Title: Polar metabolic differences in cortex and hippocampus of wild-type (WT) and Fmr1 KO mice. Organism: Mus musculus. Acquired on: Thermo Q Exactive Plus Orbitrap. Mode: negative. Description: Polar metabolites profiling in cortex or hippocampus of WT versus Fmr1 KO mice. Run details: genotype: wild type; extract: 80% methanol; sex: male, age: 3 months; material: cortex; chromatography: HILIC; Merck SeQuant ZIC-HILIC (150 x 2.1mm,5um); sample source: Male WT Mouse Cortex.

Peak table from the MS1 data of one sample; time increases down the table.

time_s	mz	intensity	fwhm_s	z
165	124.039	3.9e4	79	-
165	111.055	3.8e4	26	-
165	78.744	3.8e4	20	-
165	112.039	3.5e4	101	-
165	169.086	3.5e4	17	-
166	113.054	3.3e4	64	-
169	145.051	3.2e5	17	-
169	91.029	2.6e5	10	-
169	133.086	2.4e5	9	-
169	90.008	2.1e5	28	-
169	121.051	1.9e5	42	-
169	157.051	1.8e5	45	-
169	131.035	1.8e5	30	-
169	171.067	1.8e5	36	-
169	148.051	1.7e5	40	-
169	118.040	1.6e5	45	-
169	133.051	1.4e5	40	-
169	188.986	1.2e5	13	-
169	175.062	9.1e4	42	-
169	146.071	8.9e4	29	-
169	162.066	8.7e4	39	-
169	198.078	8.7e4	29	-
169	144.056	8.5e4	40	-
169	189.077	7.2e4	45	-
169	149.046	6.7e4	16	-
169	213.089	6.2e4	30	-
169	160.051	5.4e4	20	-
169	165.031	5.1e4	53	-
169	119.060	4.9e4	29	-
169	210.078	4.8e4	32	-
169	183.067	4.7e4	23	-
169	216.089	4.7e4	17	-
169	202.073	4.6e4	16	-
169	158.046	4.5e4	13	-
169	174.078	4.2e4	7	-
169	164.046	3.5e4	23	-
169	169.050	3.4e4	20	-
169	230.104	3.4e4	3	-
169	89.013	3.3e4	10	-
169	196.062	3.3e4	14	-
169	139.050	3.1e4	13	-
169	723.357	3.1e4	17	-
171	188.092	4.2e4	61	-
172	621.545	4.6e4	13	-
172	122.032	3.4e4	72	-
172	203.093	3.1e4	6	-
174	128.034	1.5e5	107	-
174	242.220	3.0e4	88	-
175	819.720	4.2e4	19	3
175	311.068	4.0e4	23	-
175	213.143	3.8e4	175	-
175	165.077	3.1e4	19	-
177	101.060	1.5e5	32	-
177	614.287	1.0e5	17	2
178	190.054	2.9e5	54	-
178	143.107	2.6e5	9	-
178	90.008	2.3e5	10	-
178	928.973	5.6e4	14	-
178	175.115	4.5e4	149	-
178	199.133	3.5e4	71	-
179	614.538	1.2e5	24	-
179	116.927	9.6e4	176	-
179	819.385	4.0e4	13	-
179	170.081	3.2e4	55	-
180	277.060	4.1e4	26	-
182	117.054	1.8e5	16	-
182	165.018	5.6e4	91	-
182	83.049	5.2e4	22	-
182	232.119	4.5e4	57	-
182	263.065	3.1e4	22	-
184	241.083	2.0e5	27	-
184	91.029	1.4e5	4	-
185	156.996	5.0e4	20	-
185	203.049	3.8e4	48	-
187	163.052	1.7e5	52	-
188	131.035	1.2e5	9	-
190	218.049	1.1e5	42	-
191	134.046	1.2e5	40	-
192	117.055	2.1e5	22	-
192	88.039	2.0e5	123	-
194	105.045	1.9e5	10	-
194	82.028	1.8e5	26	-
194	151.050	6.5e4	36	-
194	114.018	6.3e4	26	-
194	99.019	5.9e4	20	-
194	97.039	4.4e4	9	-
194	139.050	3.6e4	7	-
195	124.050	9.5e4	9	-
195	172.062	5.8e4	6	-
195	201.124	4.1e4	51	-
197	131.035	1.5e5	9	-
197	119.060	4.0e4	6	-
197	190.073	3.9e4	7	-
197	204.981	3.6e4	12	-
197	200.093	3.4e4	7	-
198	143.107	3.0e5	23	-
198	176.038	2.1e5	39	-
198	122.966	3.2e4	51	-
198	182.012	3.0e4	25	-
200	194.905	8.7e4	109	-
200	99.007	7.6e4	52	-
200	198.954	5.3e4	88	-
200	152.985	3.8e4	20	-
200	933.001	3.4e4	10	-
201	229.038	1.4e5	29	-
203	91.029	2.5e5	6	-
203	172.957	9.6e4	55	-
203	113.034	6.6e4	36	-
203	134.071	5.4e4	16	-
203	111.055	5.2e4	13	-
203	100.039	3.7e4	78	-
204	90.008	2.2e5	30	-
204	204.913	3.3e4	80	-
205	130.040	1.7e5	9	-
205	133.051	1.2e5	9	-
205	213.089	7.1e4	13	-
205	101.944	6.2e4	19	-
205	258.921	4.7e4	48	-
205	185.045	3.2e4	61	-
207	164.115	5.1e4	234	-
208	210.007	1.0e5	25	-
210	183.067	6.3e4	13	-
210	199.061	3.2e4	25	-
211	145.051	3.0e5	6	-
211	120.056	2.2e5	15	-
211	171.067	2.1e5	13	-
211	131.035	2.1e5	10	-
211	121.051	2.1e5	13	-
211	118.040	1.9e5	6	-
211	157.051	1.9e5	6	-
211	134.035	1.8e5	12	-
211	105.045	1.7e5	12	-
211	159.067	1.6e5	10	-
211	133.051	1.3e5	6	-
211	122.035	1.3e5	6	-
211	147.067	1.3e5	6	-
211	124.050	1.2e5	7	-
211	107.024	1.2e5	7	-
211	186.078	1.1e5	13	-
211	110.035	1.1e5	7	-
211	198.078	9.7e4	13	-
211	189.077	8.2e4	6	-
211	93.008	7.5e4	16	-
211	177.077	6.8e4	15	-
211	146.035	6.6e4	10	-
211	138.066	6.1e4	7	-
211	95.024	6.1e4	7	-
211	99.019	5.9e4	9	-
211	200.093	5.5e4	6	-
211	119.060	5.5e4	7	-
211	722.688	5.3e4	49	3
211	202.073	5.3e4	13	-
211	119.024	5.1e4	12	-
211	161.082	5.0e4	7	-
211	160.051	5.0e4	16	-
211	97.039	5.0e4	6	-
211	184.062	4.9e4	10	-
211	134.071	4.5e4	6	-
211	133.059	4.2e4	9	-
211	152.045	4.2e4	7	-
211	212.094	4.0e4	10	-
211	228.089	3.7e4	9	-
211	191.093	3.6e4	7	-
211	177.041	3.4e4	35	-
211	203.093	3.4e4	13	-
211	903.966	3.4e4	13	-
213	173.986	9.0e4	20	-
213	186.114	3.7e4	185	-
213	135.030	3.4e4	6	-
214	88.039	1.9e5	13	-
214	717.693	9.4e4	16	-
214	85.028	5.8e4	90	-
214	129.029	3.0e4	13	-
216	722.353	5.3e4	12	-
216	707.678	4.9e4	16	3
216	167.979	4.7e4	19	-
216	78.744	3.3e4	15	-
217	718.028	9.4e4	22	3
217	231.135	4.7e4	66	-
217	166.065	3.0e4	80	-
219	88.039	3.1e5	26	-
219	87.044	1.9e5	49	-
219	928.471	3.9e4	13	-
219	819.720	3.5e4	10	-
220	91.029	2.3e5	6	-
220	150.066	1.6e5	7	-
220	614.287	9.6e4	13	2
220	119.060	6.1e4	13	-
220	160.051	5.7e4	12	-
220	116.024	5.5e4	6	-
220	158.071	4.4e4	7	-
220	191.057	3.5e4	6	-
220	214.072	3.3e4	7	-
220	113.060	3.2e4	85	-
220	625.040	3.1e4	13	2
221	614.538	1.1e5	13	2
221	202.073	4.0e4	6	-
221	150.030	3.6e4	12	-
221	248.080	3.4e4	3	-
221	174.066	3.1e4	6	-
222	621.545	3.6e4	16	-
224	227.067	1.7e5	22	-
224	97.065	4.1e4	41	-
224	722.354	4.0e4	10	-
225	263.044	4.8e4	20	-
226	494.165	4.0e4	15	1
226	180.033	3.1e4	12	-
229	91.029	3.2e5	6	-
229	148.051	2.2e5	6	-
229	131.035	2.2e5	6	-
229	105.045	2.2e5	6	-
229	82.028	2.1e5	16	-
229	90.008	2.1e5	17	-
229	157.051	2.0e5	14	-
229	118.040	2.0e5	14	-
229	134.035	1.9e5	4	-
229	136.050	1.7e5	6	-
229	133.051	1.7e5	6	-
229	163.062	1.6e5	6	-
229	186.078	1.5e5	14	-
229	82.040	1.4e5	6	-
229	122.035	1.3e5	6	-
229	81.044	1.3e5	6	-
229	124.051	1.2e5	6	-
229	175.062	1.2e5	14	-
229	137.035	1.1e5	38	-
229	144.056	1.1e5	6	-
229	162.066	1.0e5	14	-
229	108.019	9.6e4	6	-
229	146.071	9.3e4	14	-
229	172.062	8.9e4	4	-
229	114.018	8.7e4	6	-
229	177.077	8.5e4	6	-
229	198.078	8.1e4	14	-
229	149.046	7.8e4	14	-
229	95.024	7.7e4	4	-
229	138.066	7.5e4	6	-
229	96.055	7.1e4	4	-
229	133.040	7.0e4	4	-
229	86.023	6.4e4	7	-
229	161.046	6.4e4	6	-
229	134.071	6.3e4	4	-
229	183.067	6.1e4	13	-
229	146.035	6.1e4	13	-
229	161.082	5.8e4	12	-
229	108.055	5.8e4	6	-
229	99.019	5.8e4	6	-
229	255.089	5.6e4	32	-
229	165.077	5.5e4	4	-
229	200.094	5.4e4	12	-
229	164.082	5.2e4	12	-
229	216.089	5.0e4	12	-
229	152.046	4.8e4	12	-
229	107.037	4.7e4	6	-
229	133.059	4.5e4	4	-
229	214.072	4.5e4	6	-
229	100.039	4.4e4	6	-
229	158.046	4.4e4	13	-
229	196.062	4.1e4	4	-
229	96.008	3.9e4	33	-
229	89.013	3.6e4	12	-
229	237.090	3.5e4	23	-
229	191.093	3.5e4	12	-
229	224.094	3.4e4	4	-
229	255.100	3.0e4	7	-
232	133.991	1.7e5	22	-
232	192.085	4.2e4	24	-
233	805.382	6.9e4	32	-
234	177.022	4.7e4	27	-
234	251.104	4.5e4	35	-
234	718.697	3.4e4	6	-
236	604.035	2.0e5	29	-
236	603.784	1.8e5	29	2
236	203.056	1.0e5	35	-
236	805.717	8.1e4	30	3
236	134.030	6.8e4	7	-
236	611.043	4.4e4	32	-
236	234.044	3.8e4	32	-
236	610.792	3.6e4	29	-
237	157.051	1.6e5	6	-
237	131.035	1.4e5	7	-
237	186.078	9.4e4	6	-
237	292.131	7.0e4	32	-
237	604.537	6.6e4	29	-
237	149.046	5.4e4	6	-
237	172.062	5.4e4	7	-
237	146.035	4.1e4	6	-
237	133.040	3.5e4	6	-
239	121.028	3.0e5	50	-
239	129.091	1.8e5	26	-
239	134.041	1.6e5	13	-
239	611.294	4.6e4	14	-
239	101.944	3.9e4	6	-
240	143.107	2.8e5	42	-
240	201.076	1.1e5	55	-
240	578.266	4.5e4	30	-
242	170.996	2.0e5	137	-
242	212.002	9.4e4	17	-
242	139.006	5.6e4	39	-
242	449.042	4.8e4	36	-
243	187.108	1.8e5	37	-
243	134.096	7.3e4	12	-
243	204.066	6.7e4	20	-
243	156.028	5.9e4	36	-
243	304.097	5.7e4	24	-
243	348.157	4.9e4	26	-
243	592.282	4.7e4	27	1
243	332.061	3.9e4	27	-
243	454.206	3.3e4	24	-
243	101.944	3.2e4	26	-
244	134.041	2.7e5	13	-
244	448.041	2.2e5	37	-
244	134.030	9.8e4	11	-
244	447.045	5.9e4	32	-
244	636.165	4.9e4	22	-
244	155.070	4.7e4	19	-
244	436.195	4.6e4	24	1
244	404.034	3.9e4	32	-
244	526.019	3.8e4	40	1
246	92.024	2.9e5	16	-
246	131.035	2.7e5	7	-
246	134.051	2.7e5	26	-
246	157.051	2.1e5	7	-
246	118.040	2.0e5	7	-
246	148.051	1.9e5	9	-
246	136.050	1.6e5	7	-
246	133.051	1.6e5	7	-
246	186.078	1.6e5	7	-
246	87.007	1.5e5	7	-
246	147.067	1.4e5	9	-
246	162.066	1.1e5	9	-
246	124.051	1.1e5	9	-
246	198.078	1.0e5	7	-
246	172.062	1.0e5	7	-
246	110.035	8.1e4	9	-
246	133.995	7.4e4	20	-
246	95.024	7.1e4	6	-
246	111.055	6.4e4	10	-
246	146.035	6.4e4	7	-
246	366.015	6.4e4	19	-
246	504.222	6.1e4	26	-
246	161.082	6.1e4	6	-
246	134.071	6.0e4	6	-
246	202.073	5.8e4	6	-
246	96.055	5.6e4	10	-
246	190.073	5.4e4	6	-
246	133.059	5.4e4	9	-
246	108.055	5.2e4	10	-
246	165.077	5.1e4	6	-
246	97.039	4.6e4	13	-
246	127.050	3.8e4	6	-
246	169.050	3.8e4	30	-
246	162.078	3.6e4	7	-
246	204.033	3.5e4	24	-
246	226.073	3.3e4	6	-
246	289.075	8.0e4	28	-
246	455.133	4.6e4	33	-
246	541.216	3.4e4	22	-
247	136.990	2.9e5	20	-
247	91.029	2.8e5	9	-
247	121.051	2.2e5	9	-
247	130.040	2.1e5	9	-
247	312.095	1.3e5	23	-
247	122.035	1.2e5	9	-
247	477.178	1.1e5	29	1
247	146.071	9.8e4	9	-
247	144.056	8.9e4	7	-
247	189.077	8.9e4	9	-
247	175.062	8.8e4	9	-
247	577.151	8.1e4	27	1
247	252.088	8.1e4	21	-
247	188.092	7.9e4	40	-
247	149.046	6.8e4	7	-
247	138.066	6.6e4	7	-
247	119.060	5.9e4	6	-
247	177.077	5.8e4	9	-
247	160.051	5.2e4	7	-
247	216.089	5.1e4	6	-
247	93.016	4.7e4	188	-
247	212.094	4.3e4	7	-
247	162.022	4.2e4	30	-
247	221.104	3.8e4	18	-
247	193.036	3.1e4	7	-
247	199.061	3.1e4	17	-
248	555.169	2.7e5	26	1
248	314.136	3.3e4	37	-
248	593.125	3.1e4	29	1
249	302.066	3.0e5	27	1
249	329.085	1.0e5	26	1
249	267.093	8.2e4	26	-
249	225.088	7.8e4	19	-
249	215.103	5.4e4	39	-
249	364.107	4.1e4	27	-
249	806.051	3.6e4	16	-
249	541.130	3.5e4	20	-
249	638.163	5.6e4	24	1
249	484.217	3.0e4	23	-
250	114.055	1.5e5	48	-
250	136.046	4.1e4	24	-
250	262.226	3.2e4	139	-
